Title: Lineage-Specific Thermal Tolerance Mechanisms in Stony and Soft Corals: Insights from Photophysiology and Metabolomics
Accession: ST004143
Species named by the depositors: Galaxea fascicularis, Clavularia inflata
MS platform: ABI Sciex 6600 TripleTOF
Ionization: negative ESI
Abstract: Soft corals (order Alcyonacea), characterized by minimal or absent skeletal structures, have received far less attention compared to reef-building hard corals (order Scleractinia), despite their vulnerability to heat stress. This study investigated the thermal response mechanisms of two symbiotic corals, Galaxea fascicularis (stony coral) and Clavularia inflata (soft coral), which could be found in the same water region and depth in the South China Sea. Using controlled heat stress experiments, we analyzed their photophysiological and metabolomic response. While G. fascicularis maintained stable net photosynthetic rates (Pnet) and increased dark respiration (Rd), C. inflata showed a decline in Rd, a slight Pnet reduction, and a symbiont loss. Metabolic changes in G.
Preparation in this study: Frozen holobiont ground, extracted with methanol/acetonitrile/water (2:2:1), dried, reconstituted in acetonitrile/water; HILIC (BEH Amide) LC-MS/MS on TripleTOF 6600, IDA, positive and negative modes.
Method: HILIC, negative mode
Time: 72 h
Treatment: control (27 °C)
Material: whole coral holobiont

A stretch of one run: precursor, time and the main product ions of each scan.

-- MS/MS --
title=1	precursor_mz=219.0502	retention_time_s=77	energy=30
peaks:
43.022;28, 57.038;18, 59.015;9,
69.034;10, 71.013;20, 73.031;54,
87.010;100, 97.030;66, 99.010;35

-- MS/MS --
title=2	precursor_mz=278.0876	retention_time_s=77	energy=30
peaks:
54.036;100, 61.989;28, 89.024;12,
98.023;21

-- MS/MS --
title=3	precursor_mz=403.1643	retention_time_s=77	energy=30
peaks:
59.015;16, 61.988;25, 95.049;10,
97.023;10, 137.061;25, 153.034;26,
161.090;13, 161.101;100, 164.081;7,
177.135;28, 179.140;7, 223.134;16

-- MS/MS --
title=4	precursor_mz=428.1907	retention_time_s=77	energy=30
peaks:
61.989;100, 139.072;2, 239.066;4

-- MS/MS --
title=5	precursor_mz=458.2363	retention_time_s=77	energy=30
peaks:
61.989;100, 61.995;31, 112.045;11,
125.035;12

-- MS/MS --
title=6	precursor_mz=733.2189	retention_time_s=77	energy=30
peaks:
125.038;100, 531.171;82

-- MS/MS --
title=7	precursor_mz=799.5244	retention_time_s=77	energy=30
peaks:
61.989;100, 307.191;4, 725.544;22,
739.540;22, 799.521;12

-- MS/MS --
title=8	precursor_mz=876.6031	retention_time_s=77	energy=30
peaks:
466.339;1, 570.489;3, 750.479;2,
750.541;100, 774.552;4, 810.622;5,
814.580;4, 846.628;11

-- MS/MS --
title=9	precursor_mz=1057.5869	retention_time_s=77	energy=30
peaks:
98.025;4, 122.979;14, 125.038;51,
275.192;22, 397.144;26, 655.326;100,
673.337;23, 931.495;26, 931.508;66,
931.585;26, 1057.592;78

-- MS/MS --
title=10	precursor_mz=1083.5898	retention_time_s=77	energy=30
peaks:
125.037;37, 301.212;17, 301.230;6,
379.112;20, 397.132;7, 655.329;27,
673.356;34, 681.327;21, 681.351;41,
699.383;37, 957.535;46, 957.576;100

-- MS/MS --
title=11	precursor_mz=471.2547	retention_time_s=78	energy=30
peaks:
61.984;7, 129.054;40, 143.077;13,
175.142;7, 229.181;13, 229.197;27,
273.180;65, 291.199;100

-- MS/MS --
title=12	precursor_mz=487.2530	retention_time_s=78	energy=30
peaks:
61.989;5, 111.046;5, 129.058;11,
129.067;4, 141.058;14, 143.069;10,
147.117;7, 171.061;7, 191.147;8,
227.176;5, 251.205;22, 271.169;10,
289.178;18, 307.188;100

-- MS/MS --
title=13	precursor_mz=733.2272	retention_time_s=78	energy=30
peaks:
125.037;100

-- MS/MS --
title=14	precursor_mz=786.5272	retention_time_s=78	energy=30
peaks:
89.022;1, 179.051;1, 570.500;1,
723.506;1, 726.550;5, 750.552;39,
768.519;1, 786.527;100

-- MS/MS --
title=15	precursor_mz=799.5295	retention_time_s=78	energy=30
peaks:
61.989;100, 275.202;18, 750.550;37,
786.541;76, 799.539;50

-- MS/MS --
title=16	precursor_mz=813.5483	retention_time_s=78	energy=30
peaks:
61.989;100, 275.202;5, 571.494;4,
738.513;1, 739.514;8, 739.537;1,
750.536;7, 753.531;2, 753.571;15,
753.617;2, 813.552;47

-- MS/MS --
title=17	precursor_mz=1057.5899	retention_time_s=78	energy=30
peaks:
98.024;9, 125.037;56, 275.197;49,
655.334;96, 673.331;45, 673.371;8,
681.337;8, 699.353;33, 931.532;100,
931.570;52

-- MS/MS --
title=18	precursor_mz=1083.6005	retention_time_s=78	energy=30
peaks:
125.035;38, 379.122;6, 397.129;31,
655.339;28, 673.332;17, 681.327;6,
681.342;36, 699.370;13, 700.369;9,
751.546;12, 751.575;12, 957.551;100,
957.579;32, 1083.599;11

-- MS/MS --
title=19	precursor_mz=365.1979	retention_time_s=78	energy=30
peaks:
57.035;1, 95.050;2, 97.028;4,
121.066;2, 137.062;5, 139.075;1,
141.093;4, 151.111;2, 155.069;3,
163.108;1, 175.111;2, 220.111;3,
303.263;3, 347.259;100

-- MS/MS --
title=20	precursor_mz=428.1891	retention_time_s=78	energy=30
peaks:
61.989;100

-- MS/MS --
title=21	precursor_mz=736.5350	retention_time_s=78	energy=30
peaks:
59.017;2, 89.023;6, 101.024;4,
113.022;1, 119.036;5, 143.031;2,
149.046;2, 161.043;2, 179.054;9,
556.453;2, 556.479;22, 574.502;5,
662.477;2, 736.527;100

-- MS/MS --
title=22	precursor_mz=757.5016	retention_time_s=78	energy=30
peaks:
253.214;5, 293.253;3, 521.287;25,
662.520;2, 750.549;14, 750.587;1,
757.508;100

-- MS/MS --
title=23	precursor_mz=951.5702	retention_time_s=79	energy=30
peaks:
467.199;1, 679.402;1, 750.538;1,
750.595;1, 810.651;1, 863.429;1,
863.484;5, 919.562;9, 919.601;1,
951.577;100

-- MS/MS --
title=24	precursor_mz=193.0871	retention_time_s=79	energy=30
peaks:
59.015;100

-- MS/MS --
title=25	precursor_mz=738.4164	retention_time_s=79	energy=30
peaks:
119.038;17, 179.058;32, 556.475;37,
558.491;100, 575.501;63

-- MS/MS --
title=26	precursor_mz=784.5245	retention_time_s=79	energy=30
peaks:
738.445;3, 738.468;16, 748.532;27,
784.531;100

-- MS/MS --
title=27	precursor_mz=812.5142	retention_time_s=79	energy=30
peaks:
61.986;3, 89.028;2, 275.198;3,
303.232;2, 738.517;18, 738.550;5,
750.547;2, 751.554;5, 752.561;100,
784.524;5

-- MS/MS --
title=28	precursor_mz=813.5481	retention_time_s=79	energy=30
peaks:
61.988;100, 737.557;2, 738.503;2,
739.496;2, 750.540;2, 753.561;13,
813.547;44

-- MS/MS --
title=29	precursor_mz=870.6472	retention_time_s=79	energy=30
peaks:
125.034;10, 796.590;37, 808.581;15,
810.623;44, 810.655;100, 820.607;22

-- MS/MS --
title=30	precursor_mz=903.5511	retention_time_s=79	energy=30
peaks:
722.503;1, 723.512;6, 903.548;100

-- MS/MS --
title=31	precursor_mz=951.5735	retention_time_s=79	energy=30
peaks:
739.414;1, 863.464;1, 863.484;1,
863.514;1, 903.570;1, 919.541;7,
948.525;1, 951.574;100

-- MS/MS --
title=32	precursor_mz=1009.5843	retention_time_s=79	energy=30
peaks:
327.229;23, 379.122;29, 397.124;15,
681.363;13, 699.345;26, 699.389;26,
707.349;40, 707.380;13, 863.472;15,
951.549;54, 951.574;100

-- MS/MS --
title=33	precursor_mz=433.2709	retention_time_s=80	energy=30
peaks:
59.012;7, 61.992;5, 95.051;3,
110.986;3, 125.037;3, 167.011;40,
253.220;9, 265.265;43, 307.186;5,
307.205;5, 319.218;16, 433.277;100

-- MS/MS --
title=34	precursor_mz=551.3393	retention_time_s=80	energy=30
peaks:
61.987;2, 235.081;14, 253.099;8,
253.215;15, 255.234;100, 319.215;11,
319.238;2, 337.236;14

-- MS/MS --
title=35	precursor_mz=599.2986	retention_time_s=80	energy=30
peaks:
302.223;80, 303.232;100

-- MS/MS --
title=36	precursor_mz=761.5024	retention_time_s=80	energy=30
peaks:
537.272;53, 556.469;43, 736.500;37,
736.536;62, 743.444;100

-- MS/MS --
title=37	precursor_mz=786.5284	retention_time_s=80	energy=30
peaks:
161.043;1, 570.464;1, 570.488;2,
588.491;1, 726.520;1, 726.558;1,
748.538;1, 750.557;41, 761.451;2,
786.531;100

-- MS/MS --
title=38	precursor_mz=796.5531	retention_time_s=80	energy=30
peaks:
89.026;3, 119.036;2, 179.055;8,
231.076;2, 556.453;3, 556.479;7,
616.578;2, 736.541;100, 737.557;5,
744.567;4, 750.547;40, 750.584;7,
786.490;1, 786.545;13

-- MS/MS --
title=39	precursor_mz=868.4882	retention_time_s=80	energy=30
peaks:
116.929;43, 117.018;2, 125.040;3,
750.564;78, 794.583;100, 794.616;13,
808.609;39

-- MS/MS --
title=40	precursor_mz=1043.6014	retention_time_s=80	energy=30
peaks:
179.049;6, 275.202;11, 292.099;9,
292.120;14, 305.173;7, 327.228;25,
379.126;9, 397.127;23, 655.324;14,
673.360;12, 681.338;14, 707.356;25,
707.382;8, 983.583;100

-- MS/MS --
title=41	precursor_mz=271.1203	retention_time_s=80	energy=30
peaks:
96.960;100, 97.959;3, 100.932;2,
139.052;5

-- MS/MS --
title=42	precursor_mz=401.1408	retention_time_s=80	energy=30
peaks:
59.015;76, 79.057;49, 97.029;16,
155.071;14, 161.098;28, 165.093;28,
169.096;100, 175.116;29, 177.126;73,
221.075;25

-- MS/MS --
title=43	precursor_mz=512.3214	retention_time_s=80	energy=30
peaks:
114.027;2, 125.024;1, 143.028;1,
175.112;2, 232.213;3, 235.079;2,
253.091;12, 254.097;5, 275.200;56,
276.206;100, 332.191;5, 332.216;2,
476.172;3

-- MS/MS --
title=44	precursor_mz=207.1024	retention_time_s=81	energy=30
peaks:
42.000;2, 44.999;100, 57.977;4,
59.015;25, 71.015;8, 83.014;18,
85.027;7, 101.027;7, 103.962;12,
125.037;16

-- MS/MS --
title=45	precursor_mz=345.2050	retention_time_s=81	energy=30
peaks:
61.987;58, 71.050;62, 111.047;26,
135.079;86, 159.082;93, 177.099;98,
183.105;100

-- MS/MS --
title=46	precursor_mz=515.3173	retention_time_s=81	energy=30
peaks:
59.014;1, 115.036;7, 139.120;2,
189.167;6, 218.161;4, 253.088;7,
255.214;13, 273.226;15, 279.229;31,
279.250;1, 299.199;6, 317.212;13,
334.214;3, 335.222;100

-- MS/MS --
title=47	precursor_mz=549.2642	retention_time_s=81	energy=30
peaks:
59.019;3, 253.094;20, 253.220;100,
299.037;7, 464.316;7

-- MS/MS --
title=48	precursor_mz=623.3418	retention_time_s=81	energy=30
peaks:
102.058;3, 111.021;3, 253.093;22,
283.234;3, 283.252;7, 327.232;100,
579.226;3, 579.255;10

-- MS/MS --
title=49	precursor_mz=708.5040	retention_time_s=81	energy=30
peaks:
89.021;16, 119.035;14, 179.063;28,
283.238;14, 528.446;62, 708.500;100

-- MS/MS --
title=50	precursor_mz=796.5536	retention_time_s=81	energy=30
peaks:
89.023;1, 161.051;1, 179.052;3,
556.463;2, 556.486;3, 616.564;2,
722.492;3, 736.539;100, 736.605;3,
750.549;16, 750.579;4, 750.622;4,
796.545;8

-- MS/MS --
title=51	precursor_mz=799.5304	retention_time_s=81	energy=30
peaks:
61.989;100, 556.474;6, 725.522;7,
736.527;5, 739.537;7, 799.527;62

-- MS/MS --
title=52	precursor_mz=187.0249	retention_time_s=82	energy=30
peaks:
41.005;1, 43.021;2, 59.018;1,
69.035;12, 71.016;4, 87.010;6,
97.031;10, 99.010;100

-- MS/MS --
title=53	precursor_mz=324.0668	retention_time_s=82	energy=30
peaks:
61.987;12, 112.045;100, 144.029;13,
148.049;64, 248.975;33

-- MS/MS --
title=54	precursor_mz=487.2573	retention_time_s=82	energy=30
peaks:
127.090;4, 129.058;8, 135.117;3,
141.056;6, 143.071;6, 153.090;5,
159.120;4, 165.126;5, 171.064;8,
227.171;4, 245.193;17, 251.200;9,
289.182;13, 307.190;100

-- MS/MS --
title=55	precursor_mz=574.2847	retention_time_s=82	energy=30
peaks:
61.989;100, 253.081;2, 275.199;8,
276.207;3, 277.212;16, 278.214;11

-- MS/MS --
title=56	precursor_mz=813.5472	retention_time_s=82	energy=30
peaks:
61.989;100, 737.527;2, 750.551;4,
752.557;4, 753.537;4, 753.567;7,
813.539;20

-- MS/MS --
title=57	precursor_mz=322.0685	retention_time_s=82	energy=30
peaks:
61.990;39, 65.999;37, 69.033;31,
112.040;100, 112.049;16, 124.040;17,
129.055;17, 136.041;9, 148.041;18

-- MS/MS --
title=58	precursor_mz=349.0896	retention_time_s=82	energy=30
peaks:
61.989;100, 83.051;3, 95.050;3,
113.098;5, 127.077;4, 137.061;2,
151.113;3, 155.071;4, 161.091;3,
163.118;2, 181.122;4, 193.124;2,
269.192;5, 287.202;5

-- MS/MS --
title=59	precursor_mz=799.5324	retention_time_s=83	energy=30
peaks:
59.016;1, 61.989;100, 725.533;6,
739.556;8, 739.577;5, 750.549;19,
752.521;2, 786.506;14, 786.545;27,
799.544;38

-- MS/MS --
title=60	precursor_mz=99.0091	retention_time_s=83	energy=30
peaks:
41.004;100, 71.015;39, 99.013;52

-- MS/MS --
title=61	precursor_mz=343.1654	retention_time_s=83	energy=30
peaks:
61.990;35, 91.057;43, 99.011;30,
109.069;47, 147.119;54, 157.079;93,
227.181;45, 241.025;69, 283.278;100

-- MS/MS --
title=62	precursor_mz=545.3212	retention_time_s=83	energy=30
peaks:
59.013;6, 155.070;43, 163.106;3,
249.187;100, 253.091;31, 347.220;19,
347.246;39, 347.263;60, 365.272;59,
365.291;15

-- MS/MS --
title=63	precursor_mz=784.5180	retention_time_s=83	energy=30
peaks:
179.053;2, 327.243;2, 347.271;1,
737.559;1, 748.537;28, 784.518;100

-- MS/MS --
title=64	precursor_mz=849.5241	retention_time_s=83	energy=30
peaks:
54.037;3, 96.960;3, 98.023;8,
111.018;4, 301.208;3, 736.541;17,
737.535;100, 737.575;16, 750.553;31,
750.597;7, 764.496;9, 784.514;4,
815.593;31, 849.524;16

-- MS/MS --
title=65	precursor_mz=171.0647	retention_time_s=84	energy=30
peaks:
41.999;12, 54.036;8, 59.012;3,
69.001;3, 85.028;3, 96.961;100

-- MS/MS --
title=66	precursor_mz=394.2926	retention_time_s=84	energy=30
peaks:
61.990;100, 74.021;13, 136.042;18,
162.096;26, 166.090;13, 236.131;8,
346.269;47, 376.290;39

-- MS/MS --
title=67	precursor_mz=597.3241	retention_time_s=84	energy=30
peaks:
111.021;5, 253.088;14, 253.097;4,
255.232;4, 257.226;15, 301.215;100

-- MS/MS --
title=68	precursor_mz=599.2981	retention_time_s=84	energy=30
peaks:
88.004;18, 111.017;20, 303.231;100

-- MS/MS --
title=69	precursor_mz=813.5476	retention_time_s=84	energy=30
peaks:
61.989;100, 750.552;5, 753.559;9,
795.503;1, 813.548;30

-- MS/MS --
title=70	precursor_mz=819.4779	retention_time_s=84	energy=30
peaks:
281.243;30, 289.181;3, 307.190;100,
308.201;12, 333.196;13, 443.302;4,
741.431;82, 745.556;63, 759.435;15,
759.461;49, 759.504;15, 785.515;15,
785.538;12, 785.563;22

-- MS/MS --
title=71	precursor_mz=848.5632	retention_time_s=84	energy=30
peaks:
111.019;8, 335.215;11, 736.529;100,
736.559;38, 736.607;5, 763.472;4,
774.562;4, 810.611;17, 814.582;8,
814.602;8

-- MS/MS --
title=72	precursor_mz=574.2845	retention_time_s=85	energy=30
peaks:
61.989;100, 253.093;8, 273.182;1,
276.197;3, 277.199;2, 277.216;14,
278.219;19

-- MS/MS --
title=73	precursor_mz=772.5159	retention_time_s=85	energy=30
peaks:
89.025;1, 179.056;2, 297.232;1,
556.451;1, 736.537;38, 770.045;1,
772.523;100

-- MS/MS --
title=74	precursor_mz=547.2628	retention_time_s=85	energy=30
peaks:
251.201;100, 347.258;35, 367.226;7,
444.244;29, 458.248;8, 459.253;40,
474.208;22, 475.233;12, 475.251;12,
475.270;22, 488.244;31, 503.234;25,
503.251;50, 547.260;4

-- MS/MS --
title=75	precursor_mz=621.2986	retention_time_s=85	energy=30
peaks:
111.020;89, 251.199;4, 265.149;3,
451.227;8, 471.189;6, 513.247;3,
545.295;3, 577.241;100, 577.332;6

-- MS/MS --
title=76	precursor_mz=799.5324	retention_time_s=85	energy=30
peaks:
61.989;100, 289.180;2, 307.198;2,
738.547;4, 739.566;9, 799.527;25

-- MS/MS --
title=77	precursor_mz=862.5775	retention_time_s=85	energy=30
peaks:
111.020;3, 161.050;2, 179.055;2,
570.474;2, 750.550;100, 750.659;1,
830.603;1

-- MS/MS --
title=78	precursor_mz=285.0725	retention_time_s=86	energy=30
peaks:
59.016;20, 96.959;100, 112.990;32,
158.054;16, 222.787;20, 223.760;12,
224.012;21, 224.198;16, 225.752;12,
225.949;25, 226.133;37, 228.154;21,
228.752;21, 228.954;12

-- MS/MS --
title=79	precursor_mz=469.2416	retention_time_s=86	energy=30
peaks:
61.986;12, 75.008;20, 111.020;32,
161.128;48, 227.184;69, 245.194;83,
253.076;36, 307.196;100

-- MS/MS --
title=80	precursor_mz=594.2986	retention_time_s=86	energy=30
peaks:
112.041;30, 143.043;10, 161.042;6,
166.051;65, 196.060;9, 222.030;26,
240.049;14, 268.087;100, 275.202;80,
307.187;46, 307.200;8, 358.201;17

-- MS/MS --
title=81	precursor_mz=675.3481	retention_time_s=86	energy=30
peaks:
111.020;100, 397.153;24

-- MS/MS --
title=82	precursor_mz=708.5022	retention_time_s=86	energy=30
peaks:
89.026;22, 101.022;4, 119.037;19,
179.056;21, 328.226;11, 528.424;9,
528.447;9, 708.510;100

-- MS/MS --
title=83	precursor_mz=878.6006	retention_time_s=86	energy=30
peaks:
111.019;100, 365.268;13, 776.538;28,
804.551;29, 804.596;19, 816.612;29

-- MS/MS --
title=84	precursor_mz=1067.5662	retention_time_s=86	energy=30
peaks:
88.963;2, 111.020;44, 273.188;8,
397.130;10, 653.335;17, 681.335;9,
681.358;44, 699.363;100, 804.579;14,
955.536;62, 1067.552;33

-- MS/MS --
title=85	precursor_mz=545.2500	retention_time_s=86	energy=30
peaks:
59.016;3, 89.031;2, 161.043;2,
249.184;100, 253.091;9, 253.104;10,
273.185;3, 347.259;26, 365.266;6,
365.282;9

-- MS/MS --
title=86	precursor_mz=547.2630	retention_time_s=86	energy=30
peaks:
249.182;9, 251.201;57, 253.090;22,
311.160;20, 367.211;11, 422.171;9,
458.250;12, 459.245;10, 460.221;10,
474.196;15, 474.218;29, 475.245;29,
488.219;22, 503.243;100

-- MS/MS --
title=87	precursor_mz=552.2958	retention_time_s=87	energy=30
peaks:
59.017;3, 61.988;57, 143.038;7,
155.066;10, 175.008;8, 235.078;14,
255.233;70, 256.236;100, 265.143;19,
345.244;19

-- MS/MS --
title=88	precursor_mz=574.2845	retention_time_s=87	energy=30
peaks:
61.989;100, 253.090;5, 275.200;2,
277.213;7, 277.226;3, 278.218;14

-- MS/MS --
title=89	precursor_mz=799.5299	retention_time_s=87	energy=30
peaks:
61.989;100, 307.178;2, 307.205;1,
556.474;3, 736.518;5, 736.542;12,
736.580;2, 739.543;5, 799.538;34

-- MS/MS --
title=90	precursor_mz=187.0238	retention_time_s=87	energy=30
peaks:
43.021;2, 59.017;2, 69.035;9,
71.014;4, 87.010;7, 96.959;2,
97.030;12, 99.010;100

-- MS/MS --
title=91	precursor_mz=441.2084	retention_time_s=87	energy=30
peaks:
111.018;100, 149.098;15, 347.254;63,
387.252;84
